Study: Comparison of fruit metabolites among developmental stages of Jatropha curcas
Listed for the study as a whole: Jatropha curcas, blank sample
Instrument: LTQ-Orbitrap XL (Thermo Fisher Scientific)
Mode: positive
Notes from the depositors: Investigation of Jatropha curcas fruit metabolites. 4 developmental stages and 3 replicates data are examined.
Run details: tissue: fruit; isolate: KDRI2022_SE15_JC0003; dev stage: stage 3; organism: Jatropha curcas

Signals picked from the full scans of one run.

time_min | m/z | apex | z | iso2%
6.41 | 235.175 | 4.5e4 | - | -
6.41 | 982.978 | 4.1e4 | - | -
6.41 | 1324.091 | 3.8e4 | - | -
6.41 | 360.171 | 3.4e4 | - | -
6.44 | 476.197 | 2.7e5 | - | -
6.44 | 300.165 | 2.1e5 | - | -
6.44 | 864.320 | 1.6e5 | - | -
6.44 | 127.050 | 1.6e5 | - | -
6.44 | 1065.313 | 1.5e5 | - | -
6.44 | 1046.389 | 1.4e5 | 1 | -
6.44 | 883.258 | 1.1e5 | - | -
6.44 | 867.283 | 5.8e4 | - | -
6.44 | 1215.943 | 4.6e4 | - | -
6.44 | 199.264 | 3.8e4 | - | -
6.47 | 361.134 | 3.8e5 | - | -
6.47 | 543.132 | 3.1e5 | 1 | -
6.47 | 684.256 | 2.3e5 | - | -
6.47 | 649.219 | 2.3e5 | - | -
6.47 | 504.192 | 2.1e5 | 1 | -
6.47 | 195.088 | 1.5e5 | - | -
6.47 | 1026.373 | 1.3e5 | - | -
6.47 | 1206.436 | 1.2e5 | 1 | -
6.47 | 374.166 | 1.2e5 | - | -
6.47 | 847.293 | 1.1e5 | 1 | -
6.47 | 386.166 | 9.7e4 | - | -
6.47 | 1369.473 | 9.6e4 | 1 | -
6.47 | 527.158 | 9.3e4 | - | -
6.47 | 360.157 | 8.5e4 | - | -
6.47 | 705.186 | 8.4e4 | - | -
6.47 | 277.092 | 7.8e4 | - | -
6.47 | 846.309 | 6.8e4 | - | -
6.47 | 1188.426 | 5.6e4 | - | -
6.47 | 1387.003 | 4.6e4 | - | -
6.47 | 1189.408 | 4.3e4 | - | -
6.47 | 1407.431 | 4.2e4 | 1 | -
6.50 | 382.083 | 3.1e5 | - | -
6.50 | 1027.357 | 2.0e5 | 1 | -
6.50 | 251.076 | 2.0e5 | - | -
6.50 | 325.106 | 1.0e5 | - | -
6.50 | 1117.388 | 7.1e4 | 2 | -
6.50 | 276.119 | 5.7e4 | - | -
6.50 | 871.251 | 4.5e4 | - | -
6.50 | 269.087 | 4.2e4 | - | -
6.50 | 200.092 | 4.1e4 | - | -
6.50 | 1048.340 | 3.5e4 | - | -
6.53 | 1386.500 | 2.9e5 | 1 | 20
6.53 | 707.222 | 2.6e5 | 1 | -
6.53 | 875.272 | 1.5e5 | 2 | -
6.53 | 1051.315 | 1.1e5 | 1 | -
6.53 | 1046.331 | 8.6e4 | 2 | -
6.53 | 1039.837 | 8.2e4 | - | -
6.53 | 360.141 | 6.4e4 | - | -
6.53 | 370.171 | 5.7e4 | - | -
6.53 | 286.113 | 4.7e4 | - | -
6.53 | 529.135 | 4.4e4 | - | -
6.53 | 1054.317 | 4.0e4 | 2 | -
6.53 | 1378.489 | 3.5e4 | - | -
6.57 | 367.082 | 3.6e5 | - | -
6.57 | 709.198 | 3.3e5 | 1 | -
6.57 | 490.213 | 2.2e5 | - | -
6.57 | 704.213 | 2.2e5 | 2 | -
6.57 | 533.155 | 2.0e5 | 2 | -
6.57 | 981.976 | 1.7e5 | - | -
6.57 | 362.097 | 1.7e5 | 2 | -
6.57 | 161.100 | 1.6e5 | - | -
6.57 | 370.083 | 1.1e5 | 2 | -
6.57 | 541.141 | 1.0e5 | 1 | -
6.57 | 354.108 | 9.8e4 | - | -
6.57 | 525.166 | 9.0e4 | 2 | -
6.57 | 712.199 | 8.7e4 | 2 | -
6.57 | 162.076 | 8.4e4 | - | -
6.57 | 1049.339 | 8.0e4 | - | -
6.57 | 1066.316 | 7.6e4 | - | -
6.57 | 889.262 | 7.2e4 | - | -
6.57 | 696.225 | 6.6e4 | 2 | -
6.57 | 697.219 | 6.2e4 | - | -
6.57 | 1152.532 | 6.2e4 | 2 | -
6.57 | 867.785 | 6.0e4 | 2 | -
6.57 | 883.760 | 6.0e4 | 2 | -
6.57 | 128.071 | 5.9e4 | - | -
6.57 | 951.398 | 5.2e4 | - | -
6.57 | 203.563 | 4.6e4 | - | -
6.57 | 738.151 | 4.3e4 | - | -
6.57 | 1040.338 | 3.9e4 | - | -
6.57 | 1038.342 | 3.9e4 | 2 | -
6.57 | 1323.590 | 3.2e4 | - | -
6.60 | 457.077 | 1.2e5 | - | -
6.60 | 211.552 | 1.0e5 | - | -
6.60 | 145.053 | 3.4e4 | - | -
6.63 | 117.055 | 3.0e5 | - | -
6.63 | 353.085 | 1.9e5 | - | -
6.63 | 657.245 | 1.6e5 | - | -
6.63 | 135.065 | 1.1e5 | - | -
6.63 | 610.219 | 1.0e5 | - | -
6.63 | 547.234 | 8.6e4 | - | -
6.63 | 340.124 | 5.2e4 | - | -
6.63 | 324.059 | 4.9e4 | - | -
6.63 | 1112.271 | 4.4e4 | - | -
6.63 | 337.110 | 4.2e4 | - | -
6.63 | 219.098 | 4.0e4 | - | -
6.66 | 222.097 | 2.8e5 | - | -
6.66 | 147.022 | 2.2e5 | - | -
6.66 | 770.153 | 2.0e5 | 1 | -
6.66 | 559.145 | 1.8e5 | - | -
6.66 | 739.209 | 1.4e5 | 1 | -
6.66 | 190.119 | 1.1e5 | - | -
6.66 | 982.476 | 9.5e4 | - | -
6.66 | 474.124 | 6.3e4 | - | -
6.66 | 191.055 | 4.2e4 | - | -
6.66 | 232.558 | 3.6e4 | - | -
6.70 | 270.118 | 3.1e5 | 1 | -
6.70 | 751.209 | 2.8e5 | 1 | -
6.70 | 147.065 | 2.5e5 | - | -
6.70 | 137.081 | 2.4e5 | - | -
6.70 | 385.134 | 2.3e5 | - | -
6.70 | 231.027 | 1.6e5 | - | -
6.70 | 215.053 | 1.5e5 | - | -
6.70 | 263.034 | 1.1e5 | - | -
6.70 | 157.050 | 1.1e5 | - | -
6.70 | 765.188 | 9.6e4 | - | -
6.70 | 238.092 | 8.7e4 | - | -
6.70 | 649.140 | 8.4e4 | - | -
6.70 | 253.128 | 7.2e4 | - | -
6.70 | 143.034 | 7.2e4 | - | -
6.70 | 355.124 | 7.1e4 | - | -
6.70 | 316.062 | 6.9e4 | - | -
6.70 | 455.098 | 6.7e4 | - | -
6.70 | 249.108 | 6.5e4 | - | -
6.70 | 383.102 | 6.4e4 | - | -
6.70 | 165.076 | 6.2e4 | - | -
6.70 | 377.102 | 6.0e4 | - | -
6.70 | 256.103 | 5.6e4 | - | -
6.70 | 291.048 | 4.4e4 | - | -
6.70 | 307.024 | 4.3e4 | - | -
6.70 | 208.053 | 4.2e4 | - | -
6.70 | 226.064 | 3.8e4 | - | -
6.70 | 292.995 | 3.7e4 | - | -
6.70 | 443.124 | 3.6e4 | - | -
6.70 | 379.081 | 3.5e4 | - | -
6.73 | 589.156 | 3.7e5 | 1 | -
6.73 | 615.135 | 3.2e5 | 1 | -
6.73 | 499.087 | 2.8e5 | - | -
6.73 | 409.092 | 1.3e5 | - | -
6.73 | 202.107 | 1.3e5 | - | -
6.73 | 171.076 | 1.1e5 | - | -
6.73 | 302.076 | 1.1e5 | - | -
6.73 | 167.091 | 1.0e5 | - | -
6.73 | 450.119 | 1.0e5 | - | -
6.73 | 324.071 | 8.7e4 | - | -
6.73 | 487.087 | 8.6e4 | - | -
6.73 | 304.061 | 8.3e4 | - | -
6.73 | 323.092 | 6.6e4 | - | -
6.73 | 119.070 | 6.5e4 | - | -
6.73 | 348.051 | 6.4e4 | - | -
6.73 | 131.070 | 5.9e4 | - | -
6.73 | 149.050 | 4.8e4 | - | -
6.73 | 296.076 | 4.5e4 | - | -
6.73 | 783.199 | 3.3e4 | - | -
6.77 | 176.092 | 3.4e5 | - | -
6.77 | 146.045 | 3.0e5 | - | -
6.77 | 603.135 | 1.7e5 | 1 | -
6.77 | 423.071 | 1.5e5 | 1 | -
6.77 | 318.071 | 1.2e5 | - | -
6.77 | 441.082 | 1.1e5 | - | -
6.77 | 415.092 | 8.0e4 | - | -
6.77 | 629.114 | 7.8e4 | - | -
6.77 | 149.081 | 7.7e4 | - | -
6.77 | 309.040 | 7.4e4 | - | -
6.77 | 513.067 | 7.0e4 | - | -
6.77 | 206.044 | 6.9e4 | - | -
6.77 | 353.030 | 6.6e4 | - | -
6.77 | 577.156 | 6.2e4 | - | -
6.77 | 393.097 | 5.3e4 | - | -
6.77 | 310.082 | 4.0e4 | - | -
6.77 | 417.098 | 3.7e4 | - | -
6.77 | 483.129 | 3.3e4 | - | -
6.77 | 443.098 | 3.1e4 | - | -
6.80 | 471.096 | 9.2e4 | - | -
6.80 | 340.066 | 8.2e4 | - | -
6.80 | 267.107 | 5.3e4 | - | -
6.80 | 1027.383 | 3.9e4 | - | -
6.80 | 291.119 | 3.3e4 | - | -
6.83 | 263.087 | 3.2e5 | 1 | -
6.83 | 571.235 | 1.9e5 | - | -
6.83 | 218.102 | 1.1e5 | - | -
6.83 | 746.328 | 7.5e4 | 1 | -
6.83 | 425.177 | 6.1e4 | - | -
6.83 | 138.058 | 5.8e4 | - | -
6.83 | 573.124 | 5.2e4 | - | -
6.83 | 725.235 | 4.8e4 | - | -
6.83 | 143.082 | 3.7e4 | - | -
6.86 | 162.113 | 3.6e5 | - | -
6.86 | 411.071 | 3.4e5 | 1 | -
6.86 | 429.082 | 1.6e5 | 1 | -
6.86 | 312.071 | 1.0e5 | - | -
6.86 | 437.051 | 9.3e4 | - | -
6.86 | 1139.652 | 8.4e4 | 1 | 26
6.86 | 277.103 | 7.9e4 | - | -
6.86 | 356.061 | 7.8e4 | - | -
6.86 | 455.061 | 6.7e4 | - | -
6.86 | 171.029 | 4.8e4 | - | -
6.86 | 393.061 | 4.6e4 | - | -
6.86 | 473.072 | 4.3e4 | - | -
6.86 | 501.067 | 3.5e4 | - | -
6.89 | 744.083 | 2.8e5 | 1 | -
6.89 | 277.013 | 2.1e5 | - | -
6.89 | 321.003 | 1.1e5 | - | -
6.89 | 130.526 | 1.1e5 | - | -
6.89 | 222.039 | 1.0e5 | - | -
6.89 | 334.066 | 1.0e5 | 2 | -
6.89 | 339.014 | 6.0e4 | - | -
6.89 | 474.556 | 5.6e4 | - | -
6.89 | 591.135 | 5.4e4 | - | -
6.89 | 351.050 | 4.2e4 | - | -
6.89 | 326.077 | 4.1e4 | - | -
6.89 | 303.065 | 3.9e4 | - | -
6.89 | 487.545 | 3.8e4 | - | -
6.89 | 320.109 | 3.4e4 | - | -
6.89 | 372.114 | 3.0e4 | - | -
6.93 | 295.024 | 2.3e5 | - | -
6.93 | 175.111 | 1.7e5 | - | -
6.93 | 130.086 | 1.6e5 | - | -
6.93 | 517.224 | 1.2e5 | - | -
6.93 | 176.105 | 8.9e4 | - | -
6.93 | 578.931 | 7.6e4 | - | -
6.93 | 151.039 | 7.4e4 | - | -
6.93 | 235.186 | 5.6e4 | - | -
6.93 | 341.030 | 5.4e4 | - | -
6.93 | 235.176 | 5.1e4 | - | -
6.93 | 199.260 | 4.3e4 | - | -
6.93 | 553.261 | 4.2e4 | - | -
6.93 | 162.071 | 3.4e4 | - | -
6.93 | 380.042 | 3.2e4 | - | -
6.96 | 228.108 | 2.0e5 | - | -
6.96 | 415.103 | 1.5e5 | - | -
6.96 | 129.055 | 1.5e5 | - | -
6.96 | 349.208 | 1.4e5 | - | -
6.96 | 112.076 | 1.2e5 | - | -
6.96 | 129.102 | 1.0e5 | - | -
6.96 | 200.044 | 8.6e4 | - | -
6.96 | 281.045 | 5.4e4 | - | -
6.96 | 369.097 | 4.6e4 | - | -
6.96 | 349.071 | 4.4e4 | - | -
6.96 | 577.966 | 3.3e4 | - | -
6.96 | 122.537 | 3.2e4 | - | -
6.96 | 307.990 | 3.1e4 | - | -
6.99 | 147.065 | 2.4e5 | - | -
6.99 | 123.055 | 1.6e5 | - | -
6.99 | 249.037 | 9.5e4 | - | -
6.99 | 233.063 | 9.2e4 | - | -
6.99 | 131.118 | 7.8e4 | - | -
6.99 | 173.034 | 5.3e4 | - | -
6.99 | 204.027 | 4.9e4 | - | -
6.99 | 309.118 | 4.8e4 | - | -
6.99 | 143.050 | 4.5e4 | - | -
6.99 | 199.029 | 3.6e4 | - | -
6.99 | 280.995 | 3.4e4 | - | -
7.02 | 251.034 | 2.9e5 | 1 | -
7.02 | 101.060 | 1.8e5 | - | -
7.02 | 341.102 | 9.3e4 | - | -
7.02 | 297.040 | 7.9e4 | - | -
7.02 | 337.071 | 7.4e4 | - | -
7.02 | 206.102 | 7.3e4 | - | -
7.02 | 311.092 | 5.7e4 | - | -
7.02 | 290.076 | 5.0e4 | - | -
7.02 | 178.977 | 4.6e4 | - | -
7.02 | 139.531 | 4.5e4 | - | -
7.02 | 150.020 | 3.4e4 | - | -
7.02 | 608.619 | 3.1e4 | 3 | -
7.02 | 120.024 | 3.1e4 | - | -
7.05 | 201.993 | 2.5e5 | 1 | -
7.05 | 355.081 | 2.1e5 | - | -
7.05 | 221.024 | 1.7e5 | - | -
7.05 | 222.061 | 1.6e5 | - | -
7.05 | 130.008 | 1.2e5 | - | -
7.05 | 381.061 | 5.4e4 | - | -
7.05 | 281.081 | 4.3e4 | - | -
7.05 | 325.071 | 3.7e4 | - | -
7.05 | 534.936 | 3.4e4 | - | -
7.09 | 177.034 | 2.5e5 | - | -
7.09 | 188.067 | 1.0e5 | - | -
7.09 | 141.959 | 9.1e4 | - | -
7.09 | 235.175 | 6.5e4 | - | -
7.09 | 145.061 | 4.4e4 | - | -
7.09 | 367.045 | 4.4e4 | - | -
7.09 | 176.032 | 3.9e4 | - | -
7.09 | 262.050 | 3.2e4 | - | -
7.09 | 159.006 | 3.0e4 | - | -
7.12 | 230.990 | 2.0e5 | - | -
7.12 | 397.056 | 1.9e5 | - | -
7.12 | 522.203 | 1.7e5 | - | -
7.12 | 296.057 | 1.0e5 | - | -
7.12 | 157.021 | 9.8e4 | - | -
7.12 | 134.987 | 9.6e4 | - | -
7.12 | 240.008 | 8.7e4 | - | -
7.12 | 206.026 | 5.5e4 | - | -
7.12 | 505.176 | 5.1e4 | - | -
7.12 | 335.095 | 4.9e4 | - | -
7.15 | 205.118 | 2.3e5 | - | -
7.15 | 295.102 | 2.0e5 | - | -
7.15 | 447.171 | 1.7e5 | - | -
7.15 | 217.118 | 1.3e5 | - | -
7.15 | 351.069 | 1.3e5 | - | -
7.15 | 313.113 | 8.0e4 | - | -
7.15 | 276.119 | 7.6e4 | - | -
7.15 | 218.060 | 7.2e4 | - | -
7.15 | 348.140 | 5.5e4 | - | -
7.15 | 179.013 | 3.3e4 | - | -
7.15 | 124.039 | 3.3e4 | - | -
7.19 | 354.139 | 3.6e5 | - | -
7.19 | 742.261 | 3.3e5 | - | -
7.19 | 112.051 | 3.3e5 | - | -
7.19 | 475.166 | 3.0e5 | - | -
7.19 | 607.208 | 2.8e5 | - | -
7.19 | 173.056 | 2.8e5 | - | -
7.19 | 178.107 | 2.2e5 | - | -
7.19 | 492.192 | 1.9e5 | - | -
7.19 | 287.076 | 1.6e5 | - | -
7.19 | 337.113 | 1.5e5 | - | -
7.19 | 323.097 | 1.4e5 | - | -
7.19 | 153.076 | 1.2e5 | - | -
7.19 | 285.118 | 1.2e5 | - | -
7.19 | 353.066 | 1.0e5 | - | -
7.19 | 368.155 | 9.9e4 | - | -
7.19 | 344.155 | 9.2e4 | - | -
7.19 | 161.044 | 8.1e4 | - | -
7.19 | 212.113 | 7.7e4 | - | -
7.19 | 740.245 | 7.3e4 | - | -
7.19 | 315.128 | 7.0e4 | - | -
7.19 | 683.143 | 6.2e4 | - | -
7.19 | 157.050 | 5.9e4 | - | -
7.19 | 275.070 | 5.8e4 | - | -
7.19 | 165.076 | 5.6e4 | - | -
7.19 | 177.076 | 4.6e4 | - | -
7.19 | 299.134 | 4.5e4 | - | -
7.19 | 187.108 | 4.4e4 | - | -
7.19 | 172.097 | 4.1e4 | - | -
7.19 | 130.602 | 4.0e4 | - | -
7.19 | 173.044 | 3.8e4 | - | -
7.19 | 217.069 | 3.6e4 | - | -
7.19 | 319.161 | 3.3e4 | - | -
7.22 | 148.097 | 3.6e5 | - | -
7.22 | 300.129 | 2.5e5 | - | -
7.22 | 177.039 | 2.4e5 | - | -
7.22 | 356.119 | 2.2e5 | - | -
7.22 | 204.123 | 1.4e5 | - | -
7.22 | 203.103 | 1.1e5 | - | -
7.22 | 205.071 | 9.6e4 | - | -
7.22 | 170.056 | 8.6e4 | - | -
7.22 | 189.076 | 8.2e4 | - | -
7.22 | 175.060 | 7.3e4 | - | -
7.22 | 219.097 | 6.9e4 | - | -
7.22 | 218.102 | 3.2e4 | - | -
7.25 | 351.014 | 2.2e5 | - | -
7.25 | 219.134 | 2.0e5 | - | -
7.25 | 221.013 | 1.2e5 | - | -
7.25 | 321.962 | 1.2e5 | - | -
7.25 | 342.139 | 6.7e4 | - | -
7.25 | 298.150 | 5.4e4 | - | -
7.25 | 189.123 | 4.8e4 | - | -
7.25 | 193.034 | 4.6e4 | - | -
7.25 | 230.102 | 4.5e4 | - | -
7.25 | 290.135 | 3.3e4 | - | -
7.25 | 183.005 | 3.2e4 | - | -
7.25 | 159.113 | 3.1e4 | - | -
7.28 | 467.061 | 2.2e5 | - | -
7.28 | 427.030 | 1.3e5 | - | -
7.28 | 291.020 | 1.3e5 | - | -
7.28 | 135.029 | 1.2e5 | - | -
7.28 | 152.055 | 1.1e5 | - | -
7.28 | 241.029 | 8.3e4 | - | -
7.28 | 441.019 | 5.7e4 | - | -
7.28 | 423.035 | 5.2e4 | - | -
7.28 | 146.013 | 4.8e4 | - | -
7.28 | 383.004 | 4.6e4 | - | -
7.28 | 531.077 | 4.4e4 | - | -
7.28 | 368.004 | 4.0e4 | - | -
7.31 | 244.034 | 1.4e5 | - | -
7.31 | 306.997 | 1.1e5 | - | -
7.31 | 267.055 | 9.5e4 | - | -
7.31 | 309.040 | 7.7e4 | - | -
7.31 | 188.092 | 6.9e4 | - | -
7.31 | 239.051 | 6.0e4 | - | -
7.31 | 333.040 | 5.3e4 | - | -
7.31 | 235.170 | 4.7e4 | - | -
7.31 | 172.985 | 4.7e4 | - | -
7.31 | 154.504 | 4.5e4 | - | -
7.31 | 178.036 | 4.5e4 | - | -
7.31 | 162.112 | 4.2e4 | - | -
7.31 | 120.029 | 4.0e4 | - | -
7.31 | 250.016 | 3.0e4 | - | -
7.34 | 322.969 | 1.2e5 | - | -
7.34 | 148.060 | 1.1e5 | - | -
7.34 | 237.018 | 8.5e4 | - | -
7.34 | 463.167 | 6.7e4 | - | -
7.34 | 174.112 | 6.3e4 | - | -
7.34 | 220.118 | 5.4e4 | - | -
7.34 | 157.011 | 5.0e4 | - | -
7.34 | 337.061 | 3.8e4 | - | -
7.34 | 199.260 | 3.5e4 | - | -
